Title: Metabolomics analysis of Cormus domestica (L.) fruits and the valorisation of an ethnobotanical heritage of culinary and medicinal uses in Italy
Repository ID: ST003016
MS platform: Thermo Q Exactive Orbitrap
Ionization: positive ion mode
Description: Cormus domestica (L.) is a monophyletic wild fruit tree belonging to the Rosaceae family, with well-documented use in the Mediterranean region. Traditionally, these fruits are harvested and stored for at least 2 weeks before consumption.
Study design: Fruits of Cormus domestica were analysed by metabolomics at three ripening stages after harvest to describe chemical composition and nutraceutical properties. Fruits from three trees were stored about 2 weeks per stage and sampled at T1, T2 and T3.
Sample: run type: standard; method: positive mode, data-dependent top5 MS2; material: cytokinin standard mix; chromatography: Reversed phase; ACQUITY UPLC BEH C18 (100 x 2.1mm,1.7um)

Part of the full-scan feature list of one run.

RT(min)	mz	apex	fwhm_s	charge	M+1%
0.05	280.263	2.4e5	22	-	-
0.08	179.055	2.8e5	189	-	-
0.08	131.034	2.2e5	241	-	-
0.08	128.979	1.4e5	15	-	-
0.08	108.044	1.1e5	8	-	-
0.09	227.938	3.3e5	25	-	-
0.11	184.089	1.3e5	9	-	-
0.11	259.147	1.3e5	12	-	-
0.11	149.940	9.8e4	7	-	-
0.12	222.974	1.3e5	5	-	-
0.13	145.966	1.3e5	17	-	-
0.13	149.997	1.2e5	7	-	-
0.15	97.968	1.2e5	4	-	-
0.15	246.132	1.1e5	7	-	-
0.16	143.034	1.3e6	4	-	-
0.18	119.987	1.1e5	10	-	-
0.19	148.976	1.1e6	10	-	-
0.19	188.092	1.4e5	13	-	-
0.19	193.070	1.4e5	12	-	-
0.19	128.143	1.3e5	9	-	-
0.19	181.122	1.2e5	9	-	-
0.20	183.138	1.0e5	7	-	-
0.22	195.099	1.2e5	10	-	-
0.22	154.086	1.1e5	7	-	-
0.23	148.976	1.1e6	5	-	-
0.24	245.949	1.4e5	6	-	-
0.24	154.955	1.3e5	18	-	-
0.24	284.295	1.3e5	6	-	-
0.24	197.153	1.2e5	13	-	-
0.24	195.113	1.0e5	10	-	-
0.24	213.185	1.0e5	13	-	-
0.26	241.954	1.6e5	22	-	-
0.26	133.065	1.3e5	23	-	-
0.27	158.117	1.0e5	10	-	-
0.29	157.048	1.6e5	6	-	-
0.30	103.039	1.3e6	183	-	-
0.30	113.023	1.0e6	207	-	-
0.30	117.102	1.2e5	15	-	-
0.30	222.975	1.0e5	5	-	-
0.31	251.185	1.3e5	17	-	-
0.31	159.101	1.1e5	12	-	-
0.33	157.048	1.6e5	16	-	-
0.33	181.133	1.2e5	7	-	-
0.33	164.063	1.0e5	5	-	-
0.36	173.961	1.3e5	13	-	-
0.37	149.940	1.4e5	8	-	-
0.37	103.075	1.3e5	55	-	-
0.38	198.985	1.5e6	4	-	-
0.38	158.003	1.3e6	4	-	-
0.38	106.992	1.1e6	4	-	-
0.38	136.953	9.1e5	30	-	-
0.38	152.997	8.8e5	4	-	-
0.38	134.039	8.5e5	2	-	-
0.38	130.008	6.0e5	2	-	-
0.38	203.016	6.0e5	6	-	-
0.38	195.026	5.9e5	4	-	-
0.38	189.000	5.2e5	4	-	-
0.40	143.034	1.3e6	9	-	-
0.40	162.958	1.3e6	25	-	-
0.40	158.012	1.1e6	3	-	-
0.40	265.023	1.1e6	7	-	-
0.40	191.023	9.4e5	3	-	-
0.40	166.986	9.1e5	4	-	-
0.40	86.993	8.6e5	4	-	-
0.40	177.007	8.4e5	3	-	-
0.40	181.002	8.1e5	3	-	-
0.40	128.019	7.9e5	5	-	-
0.40	153.007	7.8e5	3	-	-
0.40	106.963	7.8e5	3	-	-
0.40	147.014	6.6e5	3	-	-
0.40	142.035	6.4e5	4	-	-
0.40	126.937	5.4e5	28	-	-
0.40	132.998	5.3e5	5	-	-
0.40	247.012	5.2e5	7	-	-
0.40	88.952	5.0e5	5	-	-
0.40	146.944	4.1e5	17	-	-
0.40	123.014	3.6e5	5	-	-
0.40	186.958	3.4e5	4	-	-
0.40	128.934	3.1e5	27	-	-
0.40	190.979	2.8e5	37	-	-
0.40	165.024	2.1e5	11	-	-
0.40	109.959	1.7e5	6	-	-
0.40	112.957	1.6e5	22	-	-
0.40	192.976	1.5e5	4	-	-
0.40	175.976	1.5e5	16	-	-
0.41	127.035	1.3e6	3	-	-
0.41	141.014	7.4e5	3	-	-
0.41	113.019	7.4e5	3	-	-
0.41	140.070	1.1e5	14	-	-
0.41	195.113	1.1e5	6	-	-
0.42	156.042	8.2e5	5	-	-
0.44	167.031	4.2e5	12	-	-
0.44	187.057	2.3e5	34	-	-
0.44	183.026	2.0e5	43	-	-
0.44	195.099	1.7e5	7	-	-
0.44	273.167	1.4e5	8	-	-
0.45	280.995	8.2e5	3	-	-
0.45	106.086	7.0e5	6	-	-
0.45	279.988	5.5e5	3	-	-
0.45	90.091	4.7e5	4	-	-
0.45	288.989	4.3e5	5	-	-
0.45	104.107	3.8e5	5	-	-
0.45	173.042	3.6e5	5	-	-
0.45	249.045	3.4e5	7	-	-
0.45	282.996	3.3e5	5	-	-
0.45	261.977	3.0e5	4	-	-
0.45	217.068	1.6e5	7	-	-
0.47	198.097	1.4e6	14	-	-
0.47	90.055	1.5e5	41	-	-
0.48	151.073	1.3e6	2	-	-
0.48	154.044	6.5e5	5	-	-
0.48	116.071	6.4e5	299	-	-
0.48	127.073	5.9e5	4	-	-
0.48	224.128	4.5e5	3	-	-
0.48	144.102	3.7e5	4	-	-
0.48	114.055	3.7e5	447	-	-
0.48	134.081	2.9e5	532	-	-
0.48	148.097	1.7e5	147	-	-
0.48	158.117	1.5e5	6	-	-
0.48	184.090	1.4e5	30	-	-
0.48	284.295	1.4e5	48	-	-
0.48	181.122	1.2e5	8	-	-
0.48	112.076	1.1e5	11	-	-
0.48	196.008	1.1e5	10	-	-
0.49	143.034	1.3e6	7	-	-
0.49	88.112	1.1e6	3	-	-
0.49	122.974	1.0e6	229	-	-
0.49	222.112	8.5e5	4	-	-
0.49	124.039	7.2e5	297	-	-
0.49	138.091	5.9e5	2	-	-
0.49	108.081	5.8e5	4	-	-
0.49	138.055	5.3e5	22	-	-
0.49	172.133	4.1e5	3	-	-
0.49	128.070	4.1e5	634	-	-
0.49	132.102	4.0e5	333	-	-
0.49	166.086	3.8e5	3	-	-
0.49	110.060	3.7e5	451	-	-
0.49	139.050	3.1e5	5	-	-
0.49	154.086	3.0e5	3	-	-
0.49	135.044	2.6e5	348	-	-
0.49	133.061	2.5e5	3	-	-
0.49	162.076	2.0e5	179	-	-
0.49	157.097	1.5e5	4	-	-
0.49	188.092	1.4e5	16	-	-
0.49	117.102	1.4e5	6	-	-
0.49	197.154	1.2e5	7	-	-
0.51	157.083	8.7e5	5	-	-
0.51	89.060	8.3e5	8	-	-
0.51	191.023	7.1e5	4	-	-
0.51	208.133	7.0e5	4	-	-
0.51	166.123	6.5e5	3	-	-
0.51	146.154	5.8e5	4	-	-
0.51	152.128	5.7e5	5	-	-
0.51	151.005	4.5e5	4	-	-
0.51	152.107	3.9e5	3	-	-
0.51	130.050	3.7e5	297	-	-
0.51	180.102	3.5e5	4	-	-
0.51	144.138	3.5e5	6	-	-
0.51	169.046	3.4e5	6	-	-
0.51	152.070	3.1e5	7	-	-
0.51	231.084	2.7e5	6	-	-
0.51	131.070	2.7e5	346	-	-
0.51	119.987	2.6e5	11	-	-
0.51	157.050	2.1e5	12	-	-
0.51	163.987	2.1e5	12	-	-
0.51	132.065	1.9e5	350	-	-
0.51	175.977	1.9e5	24	-	-
0.51	195.026	1.8e5	10	-	-
0.51	158.081	1.8e5	155	-	-
0.51	168.008	1.7e5	22	-	-
0.51	128.143	1.7e5	16	-	-
0.51	173.961	1.6e5	17	-	-
0.51	160.097	1.4e5	38	-	-
0.51	86.953	1.4e5	16	-	-
0.51	145.086	1.4e5	23	-	-
0.51	246.132	1.2e5	20	-	-
0.52	126.981	7.1e5	7	-	-
0.52	135.032	3.7e5	9	-	-
0.52	134.035	3.1e5	11	-	-
0.52	139.054	2.1e5	3	-	-
0.52	154.955	2.0e5	58	-	-
0.52	107.971	1.3e5	12	-	-
0.54	184.989	2.2e5	38	-	-
0.54	127.964	1.9e5	105	-	-
0.54	157.978	1.7e5	16	-	-
0.55	285.000	1.6e5	20	-	-
0.55	163.956	1.5e5	8	-	-
0.56	112.966	7.6e5	92	-	-
0.56	114.964	4.2e5	254	-	-
0.56	180.979	1.7e5	13	-	-
0.56	201.148	1.5e5	14	-	-
0.56	181.033	1.4e5	7	-	-
0.58	157.963	5.0e5	179	-	-
0.58	160.016	1.9e5	153	-	-
0.58	269.211	1.0e5	5	-	-
0.59	152.047	1.3e6	203	-	-
0.59	144.982	1.2e6	143	-	-
0.59	146.980	5.0e5	153	-	-
0.59	153.054	4.0e5	12	-	-
0.59	159.962	2.5e5	201	-	-
0.59	105.954	1.7e5	35	-	-
0.59	437.345	1.5e5	43	-	-
0.59	213.159	1.1e5	7	-	-
0.61	123.964	7.0e5	168	-	-
0.61	142.939	1.9e5	57	-	-
0.61	144.001	1.9e5	122	-	-
0.61	125.071	1.3e5	45	-	-
0.61	97.040	1.2e5	10	-	-
0.61	259.147	1.2e5	5	-	-
0.61	99.969	1.1e5	5	-	-
0.61	164.092	1.0e5	6	-	-
0.61	115.050	1.0e5	8	-	-
0.61	122.081	9.5e4	8	-	-
0.62	179.992	1.5e5	11	-	-
0.62	155.143	9.8e4	7	-	-
0.63	215.164	1.3e5	7	-	-
0.63	122.929	1.1e5	7	-	-
0.63	108.044	1.0e5	8	-	-
0.65	152.969	4.2e5	7	-	-
0.65	119.950	1.4e5	124	-	-
0.66	148.976	1.1e6	12	-	-
0.66	195.966	2.0e5	122	-	-
0.66	161.973	2.0e5	175	-	-
0.66	120.044	1.5e5	22	-	-
0.66	149.060	1.4e5	38	-	-
0.66	112.957	1.3e5	8	-	-
0.66	172.942	1.3e5	95	-	-
0.66	272.266	1.2e5	7	-	-
0.66	109.959	1.1e5	19	-	-
0.67	177.956	1.1e6	133	-	-
0.67	207.048	2.3e5	125	-	-
0.67	188.008	1.9e5	18	-	-
0.67	189.000	9.9e4	5	-	-
0.69	178.964	4.0e5	217	-	-
0.69	186.012	2.5e5	11	-	-
0.69	213.185	1.3e5	5	-	-
0.69	131.001	1.3e5	3	-	-
0.69	112.076	1.1e5	5	-	-
0.70	163.018	8.5e5	7	-	-
0.70	201.024	6.8e5	7	-	-
0.70	75.044	5.8e5	7	-	-
0.70	168.997	4.6e5	7	-	-
0.70	135.023	4.3e5	7	-	-
0.70	155.974	4.2e5	6	-	-
0.70	146.974	2.8e5	10	-	-
0.70	145.966	2.2e5	11	-	-
0.70	189.005	1.8e5	18	-	-
0.70	177.034	1.7e5	3	-	-
0.70	192.980	1.5e5	8	-	-
0.70	153.969	1.2e5	4	-	-
0.70	165.024	1.2e5	12	-	-
0.72	186.992	7.4e5	6	-	-
0.72	157.974	1.9e5	60	-	-
0.72	226.128	1.4e5	17	-	-
0.72	119.034	1.4e5	31	-	-
0.72	235.205	1.2e5	8	-	-
0.72	174.076	1.1e5	9	-	-
0.72	161.029	1.1e5	4	-	-
0.73	185.013	2.8e5	21	-	-
0.73	157.050	1.7e5	22	-	-
0.73	209.982	1.6e5	150	-	-
0.73	120.102	1.2e5	6	-	-
0.74	143.034	1.2e6	17	-	-
0.74	109.028	1.2e6	279	-	-
0.74	200.972	5.4e5	140	-	-
0.74	98.032	1.3e5	95	-	-
0.76	157.097	1.2e5	7	-	-
0.77	220.060	1.7e5	52	-	-
0.77	180.034	1.6e5	31	-	-
0.77	130.008	1.4e5	13	-	-
0.77	251.185	1.3e5	15	-	-
0.77	117.102	1.3e5	38	-	-
0.77	138.091	1.1e5	3	-	-
0.77	168.008	1.0e5	11	-	-
0.79	259.147	1.5e5	14	-	-
0.79	194.975	1.3e5	17	-	-
0.79	99.969	1.1e5	6	-	-
0.79	215.164	1.1e5	8	-	-
0.79	195.026	9.4e4	7	-	-
0.80	158.003	2.1e5	138	-	-
0.80	121.051	1.9e5	8	-	-
0.80	142.991	1.4e5	26	-	-
0.80	149.940	1.2e5	17	-	-
0.80	181.122	1.2e5	10	-	-
0.80	157.047	9.8e4	7	-	-
0.81	182.985	5.1e5	60	-	-
0.81	114.971	4.0e5	112	-	-
0.81	126.971	1.9e5	133	-	-
0.81	110.009	1.8e5	168	-	-
0.81	192.976	1.6e5	12	-	-
0.81	196.008	1.6e5	21	-	-
0.81	189.980	1.5e5	5	-	-
0.81	145.122	1.5e5	128	-	-
0.81	197.154	1.1e5	7	-	-
0.83	146.961	1.5e5	22	-	-
0.83	140.071	1.1e5	23	-	-
0.83	184.026	1.0e5	7	-	-
0.84	153.055	4.0e5	18	-	-
0.84	134.039	1.3e5	20	-	-
0.84	83.085	1.2e5	7	-	-
0.86	181.033	1.6e5	15	-	-
0.86	142.962	1.5e5	27	-	-
0.86	204.087	1.3e5	21	-	-
0.86	142.966	1.3e5	13	-	-
0.86	203.016	1.2e5	15	-	-
0.86	117.946	1.0e5	7	-	-
0.88	299.258	1.6e5	50	-	-
0.88	157.097	1.3e5	25	-	-
0.88	165.055	1.3e5	22	-	-
0.88	279.987	1.3e5	20	-	-
0.88	246.132	1.1e5	11	-	-
0.88	183.138	1.1e5	13	-	-
0.88	189.005	1.1e5	4	-	-
0.88	144.037	9.7e4	6	-	-
0.90	148.976	1.1e6	12	-	-
0.90	111.968	1.2e5	19	-	-
0.90	159.102	1.1e5	4	-	-
0.90	273.167	1.1e5	9	-	-
0.90	195.099	1.1e5	17	-	-
0.92	143.034	1.2e6	5	-	-
0.92	90.055	1.2e5	5	-	-
0.94	174.076	1.2e5	9	-	-
0.95	173.981	1.1e5	16	-	-
0.97	142.961	1.4e5	13	-	-
0.98	148.976	1.2e6	8	-	-
0.98	153.054	3.4e5	4	-	-
0.98	145.997	1.6e5	109	-	-
0.99	169.047	1.3e5	25	-	-
0.99	188.092	1.2e5	13	-	-
0.99	195.026	1.1e5	9	-	-
1.02	139.039	5.6e5	47	-	-
1.02	153.054	4.1e5	6	-	-
1.02	157.086	1.7e5	93	-	-
1.02	219.135	1.6e5	7	-	-
1.02	272.266	1.5e5	11	-	-
1.02	151.039	1.5e5	130	-	-
1.02	338.342	1.3e5	18	-	-
1.02	115.050	1.3e5	38	-	-
1.02	119.987	1.2e5	12	-	-
1.02	258.251	1.2e5	5	-	-
1.02	145.086	1.1e5	8	-	-
1.04	86.032	1.5e5	144	-	-
1.05	143.034	1.3e6	7	-	-
1.05	181.122	1.1e5	28	-	-
1.05	149.997	1.0e5	5	-	-
1.06	127.050	2.1e5	178	-	-
1.06	120.044	1.2e5	4	-	-
1.06	90.055	1.1e5	7	-	-
1.08	126.055	3.5e5	179	-	-
1.08	213.185	1.1e5	18	-	-
1.08	149.940	1.1e5	3	-	-
1.08	88.952	1.1e5	11	-	-
1.09	116.972	1.0e6	194	-	-
1.09	106.963	1.6e5	144	-	-
1.11	128.934	2.2e5	127	-	-
1.11	107.971	1.2e5	20	-	-
1.11	109.959	1.1e5	17	-	-
1.11	135.956	1.1e5	5	-	-
1.12	143.034	1.3e6	5	-	-
1.12	112.957	1.7e5	39	-	-
1.12	175.977	1.3e5	30	-	-
1.12	141.066	1.3e5	37	-	-
1.12	195.113	1.2e5	8	-	-
1.12	88.968	9.9e4	7	-	-
1.13	189.005	1.2e5	5	-	-
1.13	173.981	1.2e5	5	-	-
1.16	236.114	1.1e6	7	-	-
1.16	146.994	1.4e5	93	-	-
1.16	235.205	1.2e5	15	-	-
1.16	160.097	1.2e5	40	-	-
1.17	140.071	1.3e5	13	-	-
1.17	165.024	1.2e5	21	-	-
1.17	203.016	1.1e5	8	-	-
1.17	117.971	1.0e5	7	-	-
1.19	153.055	3.6e5	7	-	-
1.19	106.004	1.4e5	117	-	-
1.19	222.975	1.2e5	8	-	-
1.20	134.039	1.1e5	11	-	-
1.20	204.087	1.1e5	16	-	-
1.21	188.092	1.2e5	21	-	-
1.23	143.034	1.3e6	8	-	-
1.23	83.049	2.5e5	495	-	-
1.23	128.143	1.3e5	31	-	-
1.24	153.054	3.3e5	4	-	-
1.24	258.251	1.2e5	14	-	-
1.24	146.961	1.2e5	5	-	-
1.24	195.099	1.1e5	7	-	-
1.24	163.956	9.5e4	8	-	-
1.26	157.049	1.7e5	21	-	-
1.27	120.102	1.3e5	4	-	-
1.27	183.026	1.2e5	19	-	-
1.27	165.055	1.2e5	8	-	-
1.27	129.127	1.1e5	5	-	-
1.28	143.081	1.3e5	28	-	-
1.28	157.978	1.3e5	28	-	-
1.28	196.008	1.2e5	15	-	-
1.28	273.167	1.0e5	8	-	-
1.30	130.086	3.9e5	237	-	-
1.30	184.090	1.3e5	30	-	-
1.30	427.433	1.2e5	20	-	-
